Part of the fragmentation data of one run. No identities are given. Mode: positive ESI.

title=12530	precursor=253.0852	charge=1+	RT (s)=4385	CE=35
mass | Abund
--- | ---
150.961 | 100
152.013 | 98
239.106 | 46
226.142 | 17
153.044 | 16
198.097 | 11
129.967 | 9
240.182 | 9
128.922 | 8
170.029 | 7
227.147 | 5
186.035 | 5

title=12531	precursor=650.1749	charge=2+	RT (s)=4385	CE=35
mass | Abund
--- | ---
524.080 | 100
398.134 | 5

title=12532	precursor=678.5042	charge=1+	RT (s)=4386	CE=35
mass | Abund
--- | ---
450.460 | 100
661.510 | 79
402.326 | 42
552.605 | 30
603.514 | 27
535.779 | 26
489.713 | 25
660.362 | 23
496.146 | 22
643.601 | 22
549.229 | 22
468.373 | 17
444.829 | 16
579.429 | 15

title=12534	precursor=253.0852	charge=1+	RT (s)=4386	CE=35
mass | Abund
--- | ---
151.060 | 100
225.193 | 19
238.110 | 13
197.060 | 7
152.115 | 7
129.145 | 6
194.076 | 5

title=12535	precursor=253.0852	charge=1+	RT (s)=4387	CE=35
mass | Abund
--- | ---
151.020 | 100
238.155 | 21
152.005 | 14
128.966 | 11
225.053 | 11
226.273 | 7
197.038 | 4

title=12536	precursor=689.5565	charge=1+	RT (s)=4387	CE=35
mass | Abund
--- | ---
671.497 | 100
612.667 | 8
563.477 | 6
433.012 | 5

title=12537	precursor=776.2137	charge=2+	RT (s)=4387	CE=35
mass | Abund
--- | ---
758.604 | 100
506.893 | 52
1370.024 | 39
900.198 | 34
740.256 | 30
650.557 | 26
524.729 | 24
580.744 | 22
739.071 | 20
824.584 | 19
329.093 | 19
516.901 | 18
542.757 | 18
732.630 | 18

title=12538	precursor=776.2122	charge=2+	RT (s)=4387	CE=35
mass | Abund
--- | ---
404.298 | 100
416.135 | 25

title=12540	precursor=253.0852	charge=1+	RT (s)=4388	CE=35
mass | Abund
--- | ---
253.089 | 100
150.995 | 15
152.025 | 3
238.110 | 2
225.087 | 2
239.269 | 1
128.886 | 1
225.981 | 1
197.136 | 1

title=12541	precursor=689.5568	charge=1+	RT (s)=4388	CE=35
mass | Abund
--- | ---
671.464 | 100
642.193 | 7
601.703 | 6
625.577 | 4
607.902 | 4

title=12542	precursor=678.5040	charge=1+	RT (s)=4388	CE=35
mass | Abund
--- | ---
468.381 | 100
551.872 | 52
642.836 | 41
550.600 | 31
429.084 | 27
660.244 | 24
471.277 | 21
496.286 | 20
498.551 | 18
634.873 | 9
428.303 | 8
478.169 | 8
515.935 | 6
617.062 | 5

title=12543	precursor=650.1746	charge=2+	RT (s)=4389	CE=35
mass | Abund
--- | ---
524.109 | 100
398.015 | 5

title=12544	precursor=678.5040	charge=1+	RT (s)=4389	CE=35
mass | Abund
--- | ---
641.825 | 100
450.178 | 90
633.674 | 76
409.225 | 67
422.303 | 64
423.427 | 59
478.492 | 53
427.059 | 49
468.367 | 47
670.118 | 45
661.582 | 41
440.304 | 34
364.206 | 31
497.041 | 27

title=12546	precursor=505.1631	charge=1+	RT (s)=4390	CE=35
mass | Abund
--- | ---
253.086 | 100

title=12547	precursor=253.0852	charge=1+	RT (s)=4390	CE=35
mass | Abund
--- | ---
151.014 | 100
238.043 | 23
152.012 | 16
225.178 | 10
129.056 | 6
197.199 | 6
169.162 | 5
239.108 | 5

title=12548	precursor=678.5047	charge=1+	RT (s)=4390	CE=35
mass | Abund
--- | ---
659.933 | 100
596.498 | 77
660.579 | 66
517.212 | 65
607.348 | 43
422.366 | 41
591.820 | 41
551.818 | 39
450.301 | 38
537.920 | 32
496.760 | 30
468.475 | 28
635.584 | 24
639.968 | 16

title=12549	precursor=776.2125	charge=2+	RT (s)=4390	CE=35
mass | Abund
--- | ---
758.973 | 100
730.572 | 78
582.261 | 65
524.962 | 51
506.226 | 46
933.395 | 45
498.697 | 34
739.927 | 31
662.612 | 30
735.544 | 28
467.407 | 28
524.114 | 26
516.684 | 23
732.456 | 23

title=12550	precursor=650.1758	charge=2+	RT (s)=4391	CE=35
mass | Abund
--- | ---
524.142 | 100
398.127 | 5

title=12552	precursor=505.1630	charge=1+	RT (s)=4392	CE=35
mass | Abund
--- | ---
253.051 | 100

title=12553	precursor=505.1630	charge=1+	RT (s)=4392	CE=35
mass | Abund
--- | ---
253.158 | 100
496.707 | 63
254.118 | 55
488.663 | 39
364.412 | 12
185.053 | 8
478.736 | 7
457.847 | 5
317.182 | 5
470.320 | 4

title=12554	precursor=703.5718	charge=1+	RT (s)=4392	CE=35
mass | Abund
--- | ---
685.497 | 100
686.419 | 28
626.660 | 13

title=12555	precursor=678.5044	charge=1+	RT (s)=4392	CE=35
mass | Abund
--- | ---
596.287 | 100
659.559 | 61
450.487 | 60
665.612 | 48
620.400 | 39
468.411 | 34
426.179 | 28
427.103 | 25
594.596 | 24
516.311 | 24
366.352 | 23
417.433 | 19
321.930 | 17
408.417 | 16

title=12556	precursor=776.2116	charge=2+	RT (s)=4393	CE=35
mass | Abund
--- | ---
524.699 | 100
759.502 | 66
507.040 | 52
740.327 | 47
758.513 | 46
658.289 | 31
421.508 | 27
731.056 | 25
388.996 | 25
304.487 | 23
590.349 | 23
1209.519 | 19
682.574 | 18
739.697 | 18

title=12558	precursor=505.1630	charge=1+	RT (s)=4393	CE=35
mass | Abund
--- | ---
253.139 | 100
496.413 | 6

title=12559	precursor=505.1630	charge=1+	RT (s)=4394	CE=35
mass | Abund
--- | ---
253.100 | 100
254.217 | 84
487.826 | 43
379.790 | 24
393.802 | 19
371.312 | 15
315.093 | 12
462.478 | 11
469.716 | 10
344.233 | 9
488.677 | 8
375.336 | 7
380.451 | 7
252.215 | 6

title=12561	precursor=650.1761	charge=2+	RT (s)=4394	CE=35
mass | Abund
--- | ---
524.088 | 100
524.724 | 18

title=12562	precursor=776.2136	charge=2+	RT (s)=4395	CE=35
mass | Abund
--- | ---
740.172 | 100
515.745 | 73
547.772 | 67
523.502 | 66
590.617 | 60
589.751 | 57
524.115 | 53
387.359 | 52
746.849 | 45
312.698 | 44
622.092 | 43
513.650 | 43
399.979 | 40
759.525 | 36

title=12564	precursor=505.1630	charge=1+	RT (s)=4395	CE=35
mass | Abund
--- | ---
253.208 | 100
254.206 | 26
497.565 | 20
488.292 | 13
487.471 | 10
369.864 | 7
364.450 | 6
258.058 | 6
335.376 | 5
357.362 | 4
419.748 | 4

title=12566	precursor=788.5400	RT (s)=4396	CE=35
mass | Abund
--- | ---
603.484 | 100

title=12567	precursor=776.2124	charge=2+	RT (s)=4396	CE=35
mass | Abund
--- | ---
757.622 | 100
676.437 | 78
590.576 | 69
813.559 | 44
738.461 | 43
888.740 | 41
352.600 | 41
744.357 | 39
732.884 | 36
491.501 | 32
953.379 | 30
605.431 | 29
702.443 | 28
752.614 | 28

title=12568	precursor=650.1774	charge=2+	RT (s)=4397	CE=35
mass | Abund
--- | ---
524.197 | 100

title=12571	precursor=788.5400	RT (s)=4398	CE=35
mass | Abund
--- | ---
603.516 | 100

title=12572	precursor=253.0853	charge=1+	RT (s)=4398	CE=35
mass | Abund
--- | ---
151.025 | 100
238.138 | 52
225.159 | 22
152.044 | 12
128.913 | 9
102.987 | 4

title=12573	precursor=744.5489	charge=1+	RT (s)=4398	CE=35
mass | Abund
--- | ---
603.548 | 100

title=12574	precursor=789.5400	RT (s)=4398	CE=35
mass | Abund
--- | ---
604.565 | 100
603.563 | 24
519.206 | 6
771.456 | 5

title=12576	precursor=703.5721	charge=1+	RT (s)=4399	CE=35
mass | Abund
--- | ---
685.443 | 100
451.494 | 17
626.500 | 15
643.210 | 14
421.345 | 8
657.530 | 8
340.386 | 7

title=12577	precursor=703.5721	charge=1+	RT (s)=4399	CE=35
mass | Abund
--- | ---
686.414 | 100
687.425 | 29
633.072 | 8
670.512 | 8
452.926 | 7
550.660 | 6
547.473 | 6
627.743 | 5
449.318 | 5
357.407 | 5
427.303 | 4

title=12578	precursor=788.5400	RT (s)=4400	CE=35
mass | Abund
--- | ---
603.501 | 100

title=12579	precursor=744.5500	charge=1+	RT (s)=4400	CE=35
mass | Abund
--- | ---
603.502 | 100

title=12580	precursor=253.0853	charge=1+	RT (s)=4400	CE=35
mass | Abund
--- | ---
151.025 | 100
238.023 | 19
129.102 | 8
225.120 | 8
238.936 | 6
185.119 | 4
197.059 | 4

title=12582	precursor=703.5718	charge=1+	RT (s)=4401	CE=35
mass | Abund
--- | ---
685.645 | 100
364.243 | 12
626.431 | 8
684.967 | 8

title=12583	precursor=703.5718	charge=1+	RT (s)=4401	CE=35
mass | Abund
--- | ---
686.486 | 100
687.427 | 24
615.530 | 8
563.451 | 6
521.344 | 6
675.602 | 6
618.700 | 5
365.448 | 5
627.691 | 5
683.201 | 5
347.884 | 5

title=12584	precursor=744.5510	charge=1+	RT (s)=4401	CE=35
mass | Abund
--- | ---
603.612 | 100

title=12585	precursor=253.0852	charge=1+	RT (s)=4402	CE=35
mass | Abund
--- | ---
150.951 | 100
238.072 | 16
168.926 | 8
129.151 | 7
178.026 | 6
197.106 | 6
225.077 | 4
186.127 | 4
152.018 | 4

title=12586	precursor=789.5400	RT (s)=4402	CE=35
mass | Abund
--- | ---
604.583 | 100
603.549 | 31
768.249 | 9
611.530 | 6
495.498 | 5
305.312 | 5
753.313 | 4
770.081 | 4

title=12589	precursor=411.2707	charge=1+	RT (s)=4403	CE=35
mass | Abund
--- | ---
299.186 | 100
393.380 | 24
311.241 | 6
295.223 | 5
365.054 | 4
283.278 | 4

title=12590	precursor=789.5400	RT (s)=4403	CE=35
mass | Abund
--- | ---
604.603 | 100
603.484 | 38
771.820 | 7
352.002 | 4

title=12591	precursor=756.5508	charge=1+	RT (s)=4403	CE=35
mass | Abund
--- | ---
727.150 | 100
494.364 | 81
496.344 | 63
595.637 | 40
586.550 | 40
656.330 | 37
738.318 | 31
747.367 | 31
697.476 | 28
559.890 | 22
636.554 | 20
713.631 | 20
518.488 | 12
472.432 | 10

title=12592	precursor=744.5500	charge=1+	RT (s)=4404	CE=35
mass | Abund
--- | ---
604.437 | 100
727.636 | 16
365.035 | 9

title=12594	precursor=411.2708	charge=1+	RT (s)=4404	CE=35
mass | Abund
--- | ---
299.229 | 100
365.200 | 6
375.690 | 6
379.834 | 5
337.135 | 5

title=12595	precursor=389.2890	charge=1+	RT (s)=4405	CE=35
mass | Abund
--- | ---
370.850 | 100
353.326 | 68
313.295 | 21
348.189 | 19
305.128 | 18
340.158 | 17
255.104 | 16
253.195 | 16
187.197 | 16
315.250 | 15
358.108 | 14
279.013 | 13
372.251 | 12
354.224 | 11

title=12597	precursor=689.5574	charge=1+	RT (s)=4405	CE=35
mass | Abund
--- | ---
672.613 | 100
673.632 | 42
674.306 | 34
602.418 | 14
686.555 | 14
601.687 | 13
623.962 | 10
479.178 | 9
631.269 | 9
613.498 | 8
636.983 | 8
253.263 | 7
403.441 | 7
496.991 | 6

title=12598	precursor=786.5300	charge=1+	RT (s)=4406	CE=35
mass | Abund
--- | ---
601.580 | 100
768.353 | 15
671.484 | 5

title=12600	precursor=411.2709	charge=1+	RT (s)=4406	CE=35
mass | Abund
--- | ---
299.231 | 100
393.298 | 22
364.700 | 8
392.353 | 6

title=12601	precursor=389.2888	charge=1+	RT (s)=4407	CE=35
mass | Abund
--- | ---
371.397 | 100
342.656 | 10
313.230 | 6
351.380 | 4

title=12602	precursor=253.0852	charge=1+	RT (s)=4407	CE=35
mass | Abund
--- | ---
151.956 | 100
150.970 | 95
239.162 | 40
153.009 | 20
226.122 | 20
198.073 | 13
130.024 | 11
237.091 | 9
240.154 | 8
186.154 | 8
128.947 | 7
168.029 | 5
238.084 | 5

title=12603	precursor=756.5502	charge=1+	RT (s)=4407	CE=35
mass | Abund
--- | ---
738.451 | 100
625.382 | 58
631.138 | 56
655.400 | 29
615.565 | 24
426.874 | 20
707.246 | 20
666.125 | 20
494.123 | 20
573.627 | 20
737.717 | 19
649.312 | 18
520.721 | 17
367.269 | 17

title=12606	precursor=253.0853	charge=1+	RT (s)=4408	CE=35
mass | Abund
--- | ---
151.015 | 100
238.180 | 26
185.082 | 8
129.048 | 7
196.886 | 6
167.060 | 6
151.934 | 4

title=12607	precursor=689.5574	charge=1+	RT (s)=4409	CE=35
mass | Abund
--- | ---
671.516 | 100
612.070 | 7
431.226 | 6
653.347 | 5
462.385 | 5

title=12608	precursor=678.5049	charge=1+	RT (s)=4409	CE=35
mass | Abund
--- | ---
365.385 | 100
450.380 | 94
435.425 | 82
505.569 | 78
659.982 | 76
382.124 | 69
644.432 | 63
469.520 | 54
623.672 | 38
661.660 | 34
449.144 | 30
537.361 | 29
478.724 | 27
350.285 | 26

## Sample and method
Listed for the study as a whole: food metagenome, blank sample
Acquired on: LTQ-FT (Thermo Fisher Scientific)
Run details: organism: food metagenome; food: Bread
Project: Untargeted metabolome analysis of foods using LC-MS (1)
